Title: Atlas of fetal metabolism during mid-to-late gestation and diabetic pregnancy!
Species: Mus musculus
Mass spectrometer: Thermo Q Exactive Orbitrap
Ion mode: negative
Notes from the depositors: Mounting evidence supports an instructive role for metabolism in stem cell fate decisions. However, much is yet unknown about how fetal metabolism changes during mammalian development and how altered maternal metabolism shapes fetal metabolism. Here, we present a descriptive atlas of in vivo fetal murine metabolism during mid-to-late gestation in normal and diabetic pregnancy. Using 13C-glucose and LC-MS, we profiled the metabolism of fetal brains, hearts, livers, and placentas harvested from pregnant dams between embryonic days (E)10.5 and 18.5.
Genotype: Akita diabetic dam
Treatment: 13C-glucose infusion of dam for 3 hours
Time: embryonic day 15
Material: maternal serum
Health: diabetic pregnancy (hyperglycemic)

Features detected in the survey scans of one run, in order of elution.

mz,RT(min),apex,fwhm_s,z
434.038,3.62,2.7e4,16,-
211.987,3.62,2.3e4,13,-
195.032,3.62,2.0e4,22,-
132.011,3.67,5.4e4,41,-
119.049,3.67,4.2e4,47,-
184.987,3.67,4.2e4,144,-
211.970,3.67,4.0e4,32,-
220.935,3.67,3.5e4,79,-
197.956,3.67,3.0e4,129,-
479.121,3.67,1.9e4,22,-
165.039,3.67,1.7e4,32,-
134.046,3.67,1.7e4,53,-
335.900,3.67,1.6e4,22,-
212.044,3.67,1.5e4,13,-
110.974,3.72,4.3e5,32,-
165.054,3.72,2.0e5,38,-
177.039,3.72,1.5e5,44,-
198.953,3.72,1.1e5,141,-
171.076,3.72,9.1e4,54,-
276.930,3.72,7.3e4,76,-
116.958,3.72,5.9e4,271,-
240.084,3.72,4.3e4,54,-
432.116,3.72,3.8e4,44,-
322.076,3.72,3.0e4,51,-
400.053,3.72,2.9e4,38,-
330.085,3.72,2.8e4,13,-
443.066,3.72,2.8e4,28,-
135.028,3.72,2.2e4,32,-
140.976,3.72,2.1e4,57,-
429.189,3.72,1.9e4,25,-
192.065,3.72,1.7e4,19,-
114.018,3.72,1.6e4,19,-
128.070,3.72,1.6e4,35,-
221.029,3.78,3.0e5,41,1
71.012,3.78,1.5e5,70,-
103.066,3.78,9.9e4,19,-
149.044,3.78,8.8e4,48,-
172.039,3.78,4.5e4,54,-
392.067,3.78,3.6e4,54,-
440.139,3.78,3.4e4,28,-
105.054,3.78,3.3e4,238,-
341.086,3.78,3.2e4,47,-
256.154,3.78,3.1e4,16,-
243.011,3.78,2.6e4,28,-
320.894,3.78,1.9e4,50,-
402.979,3.78,1.8e4,28,-
230.102,3.78,1.7e4,28,-
126.054,3.78,1.6e4,35,-
130.049,3.83,4.6e5,51,1
103.035,3.83,2.9e5,13,-
103.045,3.83,2.1e5,13,-
103.031,3.83,1.7e5,13,-
182.990,3.83,1.3e5,35,-
164.001,3.83,1.0e5,32,-
336.897,3.83,6.1e4,70,-
248.113,3.83,5.8e4,41,-
182.978,3.83,3.9e4,29,-
166.956,3.83,3.1e4,126,-
138.986,3.83,2.9e4,63,-
94.989,3.83,2.8e4,73,-
269.078,3.83,2.7e4,63,-
121.064,3.83,2.4e4,28,-
220.146,3.83,2.2e4,66,-
259.919,3.83,2.1e4,28,-
232.923,3.83,2.1e4,41,-
208.060,3.83,2.0e4,41,-
243.080,3.83,2.0e4,32,-
207.086,3.83,2.0e4,54,-
214.987,3.83,1.7e4,22,-
145.122,3.83,1.6e4,29,-
117.018,3.88,3.2e5,48,1
103.065,3.88,2.3e5,10,-
215.072,3.88,1.6e5,25,-
147.065,3.88,1.1e5,54,-
258.920,3.88,9.2e4,133,-
122.966,3.88,7.8e4,131,-
298.912,3.88,5.6e4,88,-
394.993,3.88,5.5e4,35,-
189.003,3.88,5.0e4,32,-
210.043,3.88,3.8e4,51,-
281.098,3.88,3.8e4,54,-
197.057,3.88,3.3e4,48,-
354.991,3.88,3.0e4,29,-
284.940,3.88,2.8e4,22,-
257.923,3.88,2.8e4,63,-
283.067,3.88,2.5e4,25,-
114.054,3.88,2.4e4,150,-
250.144,3.88,2.3e4,232,-
175.023,3.88,2.2e4,82,-
161.008,3.88,2.1e4,25,-
112.970,3.88,2.0e4,22,-
358.879,3.88,1.8e4,28,-
332.143,3.88,1.7e4,16,-
240.142,3.88,1.6e4,19,-
174.054,3.93,2.6e5,38,1
181.026,3.93,2.2e5,60,-
103.024,3.93,1.7e5,19,-
339.981,3.93,7.6e4,29,-
326.123,3.93,7.1e4,51,-
188.938,3.93,3.5e4,113,-
355.014,3.93,3.4e4,29,-
385.127,3.93,3.3e4,19,-
180.032,3.93,3.3e4,38,-
166.076,3.93,3.2e4,116,-
194.904,3.93,2.9e4,89,-
120.011,3.93,2.7e4,35,-
148.006,3.93,2.1e4,25,-
169.060,3.93,1.6e4,13,-
112.050,3.99,4.3e5,38,-
100.003,3.99,9.2e4,44,-
115.002,3.99,8.7e4,28,-
177.075,3.99,6.8e4,60,-
357.006,3.99,4.7e4,41,-
163.038,3.99,4.5e4,73,-
202.071,3.99,4.0e4,64,-
188.055,3.99,3.4e4,44,-
411.088,3.99,3.2e4,63,-
235.952,3.99,2.4e4,19,-
297.916,3.99,1.6e4,31,-
89.045,4.04,4.6e5,13,-
103.042,4.04,3.9e5,32,-
82.952,4.04,3.0e5,13,-
185.012,4.04,2.2e5,51,2
371.032,4.04,2.1e5,48,1
103.025,4.04,2.0e5,29,1
167.056,4.04,1.6e5,285,-
147.043,4.04,8.0e4,32,-
190.070,4.04,4.8e4,44,-
164.093,4.04,4.6e4,25,-
410.086,4.04,4.4e4,28,-
182.930,4.04,4.4e4,67,-
135.943,4.04,2.9e4,207,-
222.990,4.04,2.8e4,32,-
290.028,4.04,2.3e4,86,-
288.045,4.04,2.2e4,19,-
181.076,4.04,1.8e4,22,-
103.035,4.09,4.4e5,25,-
103.036,4.09,4.3e5,25,-
196.027,4.09,2.9e5,41,-
292.139,4.09,2.0e5,32,1
183.028,4.09,1.4e5,48,-
298.105,4.09,1.1e5,45,-
235.072,4.09,9.2e4,25,-
327.022,4.09,9.0e4,26,-
216.029,4.09,8.0e4,41,-
92.010,4.09,7.9e4,32,-
179.010,4.09,6.9e4,48,-
225.112,4.09,5.6e4,70,-
239.091,4.09,5.5e4,54,-
185.026,4.09,5.3e4,97,-
116.049,4.09,5.0e4,70,-
196.063,4.09,4.8e4,35,-
203.031,4.09,4.6e4,25,-
298.159,4.09,4.6e4,28,-
166.109,4.09,3.7e4,60,-
95.003,4.09,3.7e4,103,-
248.053,4.09,3.2e4,22,-
150.021,4.09,3.2e4,35,-
204.984,4.09,2.9e4,22,-
190.016,4.09,2.9e4,41,-
138.940,4.09,2.8e4,95,-
165.995,4.09,2.6e4,73,-
187.998,4.09,2.6e4,29,-
94.955,4.09,2.5e4,69,-
180.065,4.09,2.2e4,22,-
289.139,4.09,1.9e4,22,-
114.956,4.09,1.8e4,73,-
89.000,4.14,5.0e5,19,-
200.060,4.14,3.1e5,29,1
89.029,4.14,1.8e5,29,-
338.035,4.14,1.3e5,35,-
103.031,4.14,1.1e5,19,-
103.046,4.14,1.1e5,29,-
215.127,4.14,1.0e5,54,-
202.987,4.14,7.2e4,38,-
133.049,4.14,7.0e4,63,-
408.139,4.14,6.6e4,29,-
199.036,4.14,4.9e4,38,-
351.131,4.14,4.7e4,16,-
91.052,4.14,4.6e4,32,-
300.144,4.14,4.2e4,23,-
203.070,4.14,4.1e4,26,-
296.098,4.14,3.6e4,60,-
218.995,4.14,3.5e4,35,-
164.056,4.14,3.3e4,32,-
310.128,4.14,2.4e4,79,-
353.113,4.14,2.3e4,19,-
137.985,4.14,2.2e4,32,-
89.031,4.20,4.5e5,22,1
103.042,4.20,3.5e5,26,-
178.016,4.20,1.8e5,35,-
89.017,4.20,1.7e5,16,-
92.024,4.20,1.6e5,26,-
103.043,4.20,1.3e5,22,-
206.045,4.20,1.3e5,153,-
182.937,4.20,1.2e5,60,-
164.047,4.20,4.8e4,28,-
161.063,4.20,4.5e4,32,-
184.933,4.20,3.9e4,79,-
427.110,4.20,3.6e4,19,-
199.027,4.20,3.5e4,25,-
377.141,4.20,3.3e4,97,-
135.047,4.20,2.9e4,29,-
133.030,4.20,2.9e4,35,-
110.023,4.20,2.5e4,114,-
245.138,4.20,2.5e4,38,-
404.129,4.20,2.2e4,19,-
82.953,4.25,2.9e5,19,-
168.048,4.25,1.4e5,273,-
250.035,4.25,1.1e5,147,-
84.950,4.25,8.8e4,32,-
92.037,4.25,7.5e4,23,-
238.042,4.25,6.7e4,38,-
261.021,4.25,5.3e4,32,-
164.034,4.25,5.3e4,41,-
381.201,4.25,4.7e4,135,-
79.955,4.25,4.6e4,78,-
90.023,4.25,4.3e4,16,-
375.158,4.25,3.5e4,26,-
148.060,4.25,3.5e4,29,-
329.019,4.25,3.1e4,19,-
297.133,4.25,2.9e4,95,-
272.017,4.25,2.8e4,86,-
223.038,4.25,2.8e4,22,-
127.075,4.25,2.2e4,44,-
215.046,4.25,2.1e4,73,-
245.077,4.31,2.8e5,38,1
92.056,4.31,1.6e5,38,-
221.011,4.31,1.5e5,19,-
359.123,4.31,8.5e4,41,-
90.049,4.31,8.2e4,35,-
243.061,4.31,7.7e4,38,-
94.037,4.31,7.4e4,35,-
241.101,4.31,5.0e4,35,-
174.039,4.31,4.5e4,38,-
166.076,4.31,4.0e4,63,-
184.988,4.31,3.7e4,16,-
135.106,4.31,3.7e4,32,-
279.038,4.31,3.6e4,16,-
260.058,4.31,3.3e4,45,-
135.082,4.31,3.2e4,29,-
216.086,4.31,2.6e4,82,-
85.003,4.31,2.5e4,89,-
171.051,4.31,2.3e4,23,-
211.007,4.31,2.1e4,19,-
260.128,4.31,2.0e4,19,-
190.050,4.36,3.9e5,32,1
186.044,4.36,3.1e5,32,1
233.082,4.36,2.8e5,29,1
89.018,4.36,2.8e5,13,-
239.039,4.36,2.6e5,35,-
170.995,4.36,2.5e5,131,-
236.084,4.36,1.7e5,35,-
237.088,4.36,1.3e5,29,-
263.022,4.36,8.6e4,29,-
317.016,4.36,8.0e4,32,-
172.060,4.36,7.8e4,38,-
287.988,4.36,6.6e4,32,-
115.019,4.36,6.2e4,32,-
142.086,4.36,4.0e4,41,-
236.092,4.36,3.9e4,26,-
192.997,4.36,3.2e4,35,-
328.044,4.36,2.9e4,38,-
158.044,4.36,2.8e4,54,-
409.045,4.36,2.5e4,16,-
162.076,4.36,2.3e4,54,-
221.065,4.36,2.2e4,28,-
174.058,4.36,2.1e4,41,-
255.122,4.36,2.0e4,23,-
269.102,4.36,1.9e4,32,-
197.030,4.41,3.2e5,29,-
288.985,4.41,3.0e5,29,-
189.056,4.41,1.5e5,29,-
270.974,4.41,1.5e5,32,-
92.009,4.41,1.2e5,29,-
182.987,4.41,1.0e5,35,-
238.091,4.41,8.3e4,38,-
232.086,4.41,7.7e4,29,-
110.034,4.41,5.9e4,38,-
279.124,4.41,5.5e4,26,-
188.060,4.41,5.4e4,19,-
125.023,4.41,5.4e4,45,-
194.074,4.41,4.9e4,35,-
130.106,4.41,4.5e4,38,-
182.996,4.41,4.4e4,137,-
291.995,4.41,3.7e4,22,-
162.021,4.41,3.7e4,35,-
343.062,4.41,3.4e4,44,-
137.069,4.41,3.3e4,26,-
374.155,4.41,3.3e4,16,-
94.969,4.41,3.2e4,48,-
376.171,4.41,3.0e4,19,-
266.159,4.41,3.0e4,13,-
220.060,4.41,2.9e4,60,-
173.956,4.41,2.7e4,73,-
117.036,4.41,2.7e4,16,-
267.050,4.41,2.1e4,19,-
208.933,4.41,2.1e4,23,-
89.026,4.46,4.6e5,19,1
172.956,4.46,2.7e5,67,-
219.076,4.46,2.0e5,32,1
89.029,4.46,1.9e5,22,-
270.101,4.46,1.2e5,35,-
213.112,4.46,9.5e4,44,-
238.126,4.46,8.8e4,162,-
130.080,4.46,7.8e4,19,-
115.002,4.46,7.7e4,22,-
92.036,4.46,6.6e4,22,-
192.032,4.46,5.3e4,35,-
174.076,4.46,4.6e4,107,-
177.021,4.46,4.1e4,23,-
269.978,4.46,3.7e4,29,-
185.055,4.46,3.4e4,29,-
160.948,4.46,3.1e4,130,-
192.066,4.46,2.9e4,13,-
232.923,4.46,2.6e4,25,-
282.097,4.46,2.4e4,28,-
174.953,4.46,2.1e4,22,-
386.180,4.46,2.0e4,44,-
168.057,4.46,1.6e4,66,-
197.021,4.52,2.7e5,29,-
226.082,4.52,1.9e5,35,1
147.028,4.52,1.6e5,38,-
243.122,4.52,1.3e5,38,-
304.051,4.52,8.8e4,22,-
336.071,4.52,8.0e4,57,1
74.023,4.52,7.4e4,53,-
230.113,4.52,6.0e4,38,-
118.049,4.52,5.5e4,32,-
154.946,4.52,4.6e4,48,-
293.175,4.52,4.5e4,247,-
78.994,4.52,4.4e4,32,-
166.060,4.52,4.0e4,38,-
159.076,4.52,3.8e4,19,-
324.165,4.52,3.5e4,16,-
286.090,4.52,3.3e4,28,-
347.110,4.52,3.0e4,32,-
151.005,4.52,2.5e4,22,-
196.060,4.52,2.2e4,19,-
89.013,4.57,4.3e5,13,-
130.101,4.57,1.5e5,32,-
130.125,4.57,1.3e5,41,-
130.069,4.57,1.2e5,41,-
301.999,4.57,9.9e4,13,-
182.934,4.57,9.1e4,25,-
348.090,4.57,9.1e4,35,-
159.028,4.57,8.3e4,44,-
207.076,4.57,7.8e4,25,-
131.083,4.57,4.5e4,41,-
170.100,4.57,4.1e4,54,-
170.078,4.57,3.5e4,25,-
208.071,4.57,3.2e4,35,-
154.060,4.57,3.2e4,44,-
134.972,4.57,2.9e4,38,-
377.133,4.57,2.8e4,25,-
379.055,4.57,2.3e4,22,-
113.059,4.57,2.0e4,119,-
153.996,4.57,1.8e4,25,-
89.045,4.62,2.7e5,19,-
264.108,4.62,1.7e5,38,-
306.057,4.62,1.6e5,22,-
130.045,4.62,1.2e5,25,-
130.081,4.62,1.1e5,28,-
308.072,4.62,9.8e4,19,-
182.954,4.62,9.0e4,56,-
182.956,4.62,8.7e4,22,-
310.095,4.62,8.4e4,47,1
130.075,4.62,4.8e4,25,-
130.095,4.62,3.9e4,25,-
182.945,4.62,3.6e4,73,-
225.087,4.62,2.8e4,44,-
276.038,4.62,2.8e4,19,-
184.096,4.62,2.6e4,44,-
99.005,4.62,2.3e4,25,-
211.096,4.62,2.2e4,38,-
166.045,4.62,2.2e4,32,-
339.121,4.62,2.1e4,22,-
173.055,4.68,2.2e5,57,-
158.117,4.68,1.7e5,38,1
130.103,4.68,1.3e5,41,-
130.071,4.68,1.3e5,38,-
130.091,4.68,8.3e4,41,-
144.974,4.68,7.8e4,60,-
302.034,4.68,5.3e4,25,-
281.098,4.68,4.9e4,13,-
298.076,4.68,4.4e4,28,-
130.093,4.68,3.9e4,38,-
293.109,4.68,3.7e4,16,-
142.994,4.68,2.8e4,35,-
119.033,4.73,3.5e5,47,1
202.107,4.73,2.1e5,47,-
160.096,4.73,1.9e5,38,-
217.081,4.73,1.3e5,35,1
300.119,4.73,8.4e4,31,-
130.090,4.73,6.4e4,47,-
251.031,4.73,5.2e4,22,-
444.197,4.73,4.2e4,31,-
101.979,4.73,4.0e4,25,-
123.987,4.73,3.6e4,28,-
280.077,4.73,3.2e4,22,-
